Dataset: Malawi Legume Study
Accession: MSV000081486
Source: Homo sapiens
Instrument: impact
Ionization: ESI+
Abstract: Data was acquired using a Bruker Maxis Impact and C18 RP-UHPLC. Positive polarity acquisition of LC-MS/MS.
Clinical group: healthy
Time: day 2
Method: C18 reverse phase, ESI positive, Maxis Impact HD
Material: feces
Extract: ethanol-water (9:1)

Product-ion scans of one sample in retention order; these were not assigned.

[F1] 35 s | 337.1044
{"masses": [337.1059,322.1628,318.0904,254.0492,245.0649,240.1285,239.1387,233.0783,233.0139,193.9904,182.9919,181.0914,174.0622,115.0851],
 "heights": [100,9,7,8,7,9,7,8,7,9,7,16,8,7]}

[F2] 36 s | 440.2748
{"masses": [440.2748,422.2577,404.2600,333.0196,318.9496,277.1952,218.1388,217.1604,214.9816,207.1236,206.1167,204.1203,200.1276,144.1032],
 "heights": [100,12,11,7,7,19,11,8,7,10,46,7,43,11]}

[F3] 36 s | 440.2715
{"masses": [440.2747,422.2650,405.2564,354.4095,278.0483,277.1888,219.1581,218.1321,207.1167,206.1180,200.1259,182.1137,168.0114,164.1032],
 "heights": [100,14,16,9,9,13,9,12,10,33,42,18,10,9]}

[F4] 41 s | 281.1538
{"masses": [265.2590,243.1130,242.9375,221.0394,209.1865,192.8859,178.0144,152.1154,139.0393,136.0772,134.0805,134.0590,133.0280,128.1048],
 "heights": [61,80,74,55,63,76,69,57,82,100,69,86,55,51]}

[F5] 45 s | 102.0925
{"masses": [102.0906,97.0275,90.9461,88.0231,84.0807],
 "heights": [100,14,5,12,8]}

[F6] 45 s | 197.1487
{"masses": [178.1339,174.9755,173.0347,168.1001,139.1275,136.9279,136.0356,123.0499,115.9407,114.9681,112.0849,111.9595,96.0616,95.0596],
 "heights": [36,23,14,12,22,14,18,16,12,18,67,13,25,100]}

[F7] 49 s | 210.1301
{"masses": [210.1340,205.1539,193.1289,191.1112,183.9818,179.1211,176.9747,161.0378,153.0747,153.0518,150.0668,147.0442,145.1010,81.0684],
 "heights": [98,100,49,55,49,51,49,38,68,55,87,38,32,96]}

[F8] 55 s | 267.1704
{"masses": [267.1679,252.1557,251.1450,250.1451,249.9272,231.9395,191.1049,182.9991,179.0688,158.9707,151.0603,137.0580,136.0596,127.0338],
 "heights": [100,5,14,33,4,5,5,5,11,5,5,38,5,6]}

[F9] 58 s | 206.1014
{"masses": [194.9993,189.0725,188.0695,178.0803,170.0591,159.0899,146.0589,144.0807,143.0748,142.0669,134.0837,132.0776,118.0642,84.9587],
 "heights": [3,9,100,2,3,9,41,13,7,4,2,8,10,2]}

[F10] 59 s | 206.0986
{"masses": [189.0732,188.0697,170.0475,163.0636,160.0980,159.0918,146.0604,146.0263,145.0817,143.0723,132.0800,118.0648,117.0665,105.0309],
 "heights": [16,100,2,2,3,8,37,2,3,3,4,18,2,2]}

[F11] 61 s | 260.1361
{"masses": [253.8850,242.1295,242.0706,235.0364,225.0252,220.0600,202.9802,182.9892,132.1080,129.9595,121.0650,112.0871,96.0664,95.0620],
 "heights": [29,30,22,25,21,21,20,21,28,24,21,55,29,100]}

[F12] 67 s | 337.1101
{"masses": [335.3355,335.1497,310.9082,309.1022,296.8324,277.0899,274.1241,268.9795,257.0318,247.2411,215.9239,203.0815,185.1089,136.0703],
 "heights": [50,52,52,46,96,56,71,46,100,65,46,60,48,50]}

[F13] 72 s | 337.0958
{"masses": [332.1987,321.0134,315.9451,270.0651,258.0312,247.0143,239.0295,230.8703,223.7854,195.0376,170.0354,156.9780,132.0359,123.0265],
 "heights": [84,78,81,92,89,100,95,84,89,100,97,100,76,89]}

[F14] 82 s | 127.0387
{"masses": [127.0392,120.9768,118.0352,112.0460,109.0191,99.0432,97.9912,96.9965,90.9049,84.9595],
 "heights": [100,15,7,6,6,9,5,9,5,43]}

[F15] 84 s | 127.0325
{"masses": [125.0332,103.0424,102.9696,84.9598,84.0452,82.0666],
 "heights": [11,17,38,100,19,18]}

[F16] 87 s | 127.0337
{"masses": [120.9791,116.9645,102.9688,84.9595],
 "heights": [17,6,31,100]}

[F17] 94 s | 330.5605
{"masses": [282.0273,273.0203,264.0208,254.0362,238.0370,236.0199,228.0524,220.0304,209.0591,208.0593,202.0235,190.0515,184.0083,162.0538],
 "heights": [60,12,16,13,15,8,12,13,9,23,10,20,11,100]}

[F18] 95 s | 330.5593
{"masses": [300.0428,282.0294,264.0207,256.0512,254.0359,238.0392,220.0228,210.0457,208.0600,192.0297,190.0502,162.0547,149.0604,116.0473],
 "heights": [21,38,8,16,7,9,12,10,26,6,23,100,16,10]}

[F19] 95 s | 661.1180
{"masses": [471.0699,455.0604,454.0595,453.0606,359.0476,283.0325,282.0286,264.0194,238.0334,210.0469,209.0608,208.0577,202.0175,162.0550],
 "heights": [33,8,16,100,6,15,53,28,5,5,7,11,6,17]}

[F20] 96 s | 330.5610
{"masses": [300.0405,282.0269,264.0197,256.0464,254.0347,238.0389,236.0315,228.0510,220.0270,208.0618,190.0516,163.0579,162.0540,149.0612],
 "heights": [11,47,25,22,9,15,11,15,13,45,23,15,100,13]}

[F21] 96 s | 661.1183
{"masses": [472.0677,471.0728,454.0639,453.0612,359.0459,300.0331,282.0309,273.0211,264.0181,252.0245,246.0102,220.0263,208.0610,162.0540],
 "heights": [6,29,25,100,7,8,42,5,13,8,8,5,17,10]}

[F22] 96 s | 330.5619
{"masses": [300.0385,282.0286,264.0186,256.0494,238.0415,220.0320,210.0409,208.0613,202.0166,192.0313,190.0480,163.0554,162.0553,149.0582],
 "heights": [11,58,18,23,17,17,12,56,10,11,56,11,100,14]}

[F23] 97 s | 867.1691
{"masses": [661.1100,660.1149,472.0657,471.0757,455.0651,454.0615,453.0605,452.9687,300.0382,283.0266,282.0288,265.0218,264.0215,246.0130],
 "heights": [9,24,7,19,7,23,100,5,9,5,39,4,16,7]}

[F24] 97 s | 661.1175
{"masses": [472.0733,471.0702,454.0648,453.0612,300.0383,282.0304,273.0255,264.0170,246.0032,238.0354,220.0296,208.0620,190.0506,162.0541],
 "heights": [8,38,18,100,16,71,13,31,11,10,11,24,8,23]}

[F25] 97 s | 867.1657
{"masses": [661.1138,660.1179,472.0789,471.0696,454.0645,453.0622,436.0389,300.0497,283.0296,282.0283,265.0234,264.0173,256.0493,208.0620],
 "heights": [16,57,8,58,56,100,4,5,11,61,13,15,8,6]}

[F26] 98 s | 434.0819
{"masses": [300.0398,283.0277,282.0299,264.0162,256.0518,238.0400,231.0430,230.0410,220.0241,208.0585,202.0161,190.0486,162.0529,144.0459],
 "heights": [6,6,13,8,7,3,6,100,5,15,3,7,26,4]}

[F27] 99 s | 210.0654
{"masses": [210.0621,191.0527,190.0437,189.0188,176.9729,164.0582,163.0568,162.0557,150.9307,149.0603,145.0496,144.0429,136.0642,83.0255],
 "heights": [4,27,6,3,3,9,100,43,4,6,5,5,3,6]}

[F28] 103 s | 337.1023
{"masses": [337.1045,320.1718,305.9568,293.0198,288.0818,268.0600,219.0202,206.1168,195.1221,130.0647,121.1016,83.0816,81.0322,78.0273],
 "heights": [100,3,3,3,3,3,4,5,3,12,2,3,3,3]}

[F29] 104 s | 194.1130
{"masses": [188.9628,188.0321,170.9948,168.0937,160.0249,149.1163,136.0467,135.0453,124.0852],
 "heights": [41,49,37,24,28,33,23,100,32]}

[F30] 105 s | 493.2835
{"masses": [493.2791,476.6996,443.0411,416.0094,407.0518,399.0901,306.2942,266.0843,265.0867,209.0869,198.1600,198.0191,169.1212,157.0523],
 "heights": [100,8,8,8,9,11,10,10,9,11,12,7,8,7]}

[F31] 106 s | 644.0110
{"masses": [644.0124,585.4543,574.6300,563.1288,557.7838,546.9718,545.3989,492.0515,478.9541,451.4827,421.3839,417.9591,375.3481,305.0285],
 "heights": [100,11,8,14,9,11,8,12,9,9,10,8,8,9]}

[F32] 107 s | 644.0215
{"masses": [644.0153,581.3278,570.4350,533.9110,493.8373,492.9405,475.7791,463.4101,441.8507,415.3929,363.9423,313.3422,272.1069,126.0628],
 "heights": [100,14,12,10,10,9,13,10,9,10,11,9,10,11]}

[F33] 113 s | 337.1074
{"masses": [337.1049,297.0919,294.9233,264.1172,260.9218,247.1511,234.1204,227.9142,201.0110,196.0109,192.0210,156.0079,137.0612,130.0631],
 "heights": [100,5,6,4,4,6,10,4,5,6,4,4,5,5]}

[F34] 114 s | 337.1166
{"masses": [329.9609,316.1681,296.9189,283.9190,234.1235,200.1166,187.0350,176.9324,136.0835,130.0636,121.0677,109.0881,84.0766,83.0606],
 "heights": [57,39,44,49,65,35,43,43,36,100,39,68,38,33]}

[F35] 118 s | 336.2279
{"masses": [336.2327,331.2133,320.2057,319.2029,278.1047,265.0791,258.0265,252.1299,234.1188,231.0639,214.0478,211.0338,206.1189,179.0916],
 "heights": [100,34,17,18,18,15,16,37,29,15,20,15,30,14]}

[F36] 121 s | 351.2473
{"masses": [351.2466,349.3111,333.2138,273.0825,223.0585,210.1091,208.0307,207.1214,206.1176,205.0175,150.0607,131.0293,122.0673,112.1115],
 "heights": [36,10,11,9,7,7,9,15,100,9,9,8,7,11]}

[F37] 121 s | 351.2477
{"masses": [351.2465,346.9742,320.0167,293.0592,277.1927,262.9780,221.1379,207.1235,206.1177,202.1917,200.0781,155.0042,128.1038,123.0560],
 "heights": [52,6,5,9,6,8,5,18,100,6,6,6,13,5]}

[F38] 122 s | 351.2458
{"masses": [351.2450,349.1826,318.1178,286.8844,208.1237,207.1204,206.1176,202.1970,185.1641,149.0954,149.0574,145.1008,142.9454,128.1092],
 "heights": [49,4,3,3,4,18,100,5,4,3,8,3,3,6]}

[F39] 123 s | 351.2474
{"masses": [351.2499,334.2272,333.2167,332.2509,316.9164,277.1887,247.7999,233.7396,207.1217,206.1169,202.1875,149.0608,128.1057,107.0499],
 "heights": [23,2,5,3,2,5,3,2,13,100,4,7,6,5]}

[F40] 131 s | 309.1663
{"masses": [309.1693,307.1884,297.0772,283.0326,266.1573,266.0352,265.1851,243.0652,238.0615,238.0387,236.0077,189.0726,161.0947,98.0567],
 "heights": [100,12,14,11,16,22,17,10,10,9,11,11,11,9]}

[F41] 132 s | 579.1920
{"masses": [497.5649,490.1685,485.1608,461.4812,427.9888,325.1396,316.2945,308.9838,295.1187,294.0152,293.0139,271.0260,266.1540,156.0181],
 "heights": [7,7,7,9,9,7,7,12,8,14,100,9,7,7]}

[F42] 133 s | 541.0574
{"masses": [446.6644,434.1949,428.3235,375.2447,362.9892,293.0207,273.0246,272.0311,271.1139,271.0304,269.0662,237.0968,236.1295,156.0116],
 "heights": [2,3,2,2,3,3,6,12,5,100,3,2,2,32]}

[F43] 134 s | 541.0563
{"masses": [472.2846,462.9515,438.3174,425.5182,375.0062,296.0047,274.0384,273.0226,272.0337,271.0329,269.1349,157.0132,156.0110,108.0436],
 "heights": [4,4,4,4,4,4,5,8,14,100,6,12,36,7]}

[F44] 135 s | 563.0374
{"masses": [494.1251,439.1795,396.0452,364.0091,344.9961,342.0612,341.1333,339.7471,295.0116,294.0386,294.0106,293.0147,271.0281,237.0586],
 "heights": [9,7,7,9,11,7,8,7,10,7,12,100,8,7]}

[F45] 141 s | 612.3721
{"masses": [612.3701,514.9822,496.9650,496.2966,495.2930,466.2653,444.7429,373.4055,349.0127,301.1499,268.0892,250.1592,227.0775,118.0844],
 "heights": [30,10,10,13,28,12,12,11,11,16,10,10,10,100]}

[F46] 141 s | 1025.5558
{"masses": [990.5837,854.1675,597.7011,591.6096,496.3010,495.2972,495.2265,494.2715,478.2803,467.2634,466.2733,424.2413,225.0939,133.0294],
 "heights": [4,4,4,3,40,100,4,3,6,4,12,3,4,4]}

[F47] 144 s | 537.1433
{"masses": [412.1068,390.0906,389.0877,372.0773,371.0786,259.0487,242.0452,241.0376,224.0274,223.0267,205.0184,187.0070,177.0484,161.0264],
 "heights": [5,14,80,17,92,26,9,100,4,93,26,11,4,4]}

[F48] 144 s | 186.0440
{"masses": [179.0392,175.0324,163.9402,163.1179,163.0047,149.0594,136.0643,127.0476,121.0643,119.9501,108.0519,107.0500,93.0670,93.0364],
 "heights": [6,9,5,12,6,82,7,13,100,7,7,19,10,11]}

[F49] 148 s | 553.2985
{"masses": [553.3016,534.5814,453.0887,421.1549,419.7154,401.1300,395.1469,382.9865,283.0604,267.0669,247.0996,172.1552,100.0761,76.0223],
 "heights": [100,8,7,9,8,8,8,7,8,9,8,10,32,7]}

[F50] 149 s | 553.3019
{"masses": [553.3011,536.2809,487.0619,445.2194,440.0397,438.2026,427.4261,411.7724,371.4028,296.1122,294.2185,245.1046,171.1460,147.0460],
 "heights": [100,11,7,6,9,6,7,7,6,6,8,7,8,6]}

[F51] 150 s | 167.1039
{"masses": [167.1030,162.0077,160.1264,150.0310,149.0113,143.9950,125.9864,125.9571,107.0840,102.9696,84.9589],
 "heights": [100,19,4,3,4,26,15,4,3,7,49]}

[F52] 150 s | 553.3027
{"masses": [553.3002,532.9467,504.8507,454.1858,437.2011,405.2334,404.3191,325.1375,291.0508,267.0587,259.0548,217.2454,163.0288,100.0737],
 "heights": [100,6,7,8,10,6,7,8,6,13,7,6,6,14]}

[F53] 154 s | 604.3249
{"masses": [604.3214,602.3146,584.3030,551.3144,550.2890,520.2783,337.1146,331.2177,275.1762,206.1181,198.1106,180.1015,150.0903,114.0897],
 "heights": [100,12,10,10,14,43,11,9,12,36,14,36,18,10]}

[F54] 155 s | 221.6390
{"masses": [207.1166,206.1177,199.0629,198.9467,193.0038,176.1069,175.0564,154.9377,147.0387,121.0662,109.0513,108.0529,107.0489,100.0725],
 "heights": [7,42,5,8,5,5,4,6,5,10,4,17,100,5]}

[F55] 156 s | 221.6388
{"masses": [218.9314,216.9969,211.0419,210.0276,208.0761,206.1154,180.9440,176.0410,147.0434,121.0604,112.1073,108.0541,107.0486,86.0958],
 "heights": [11,7,8,7,7,48,7,6,12,5,6,8,100,7]}

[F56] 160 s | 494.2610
{"masses": [494.2606,492.2568,474.0297,452.2400,397.1212,378.1784,356.0451,339.2202,271.0458,233.0378,224.0621,191.1153,162.0274,86.0970],
 "heights": [100,11,9,7,7,7,8,9,7,8,9,7,7,7]}

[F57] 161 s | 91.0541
{"masses": [91.0531,89.0261,88.0255,79.0205],
 "heights": [100,10,7,10]}

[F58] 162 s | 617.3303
{"masses": [617.3340,558.0134,540.0005,477.9871,475.9893,455.9841,393.9633,349.9615,331.9507,311.9425,289.9413,267.9410,245.9351,243.9370],
 "heights": [73,50,100,95,40,47,45,45,53,55,40,49,71,45]}

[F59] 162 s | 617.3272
{"masses": [617.3290,540.0013,477.9909,475.9933,385.1859,331.9550,291.9365,289.9448,269.9344,267.9384,247.9311,246.9250,245.9368,243.9422],
 "heights": [100,29,36,37,24,40,30,39,36,29,38,41,61,47]}

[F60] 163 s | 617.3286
{"masses": [617.3253,540.0051,484.2530,477.9901,393.9656,385.1896,351.9594,349.9639,331.9520,309.9517,288.9302,247.9306,246.9227,245.9365],
 "heights": [100,36,24,31,20,18,37,24,34,24,25,51,22,43]}
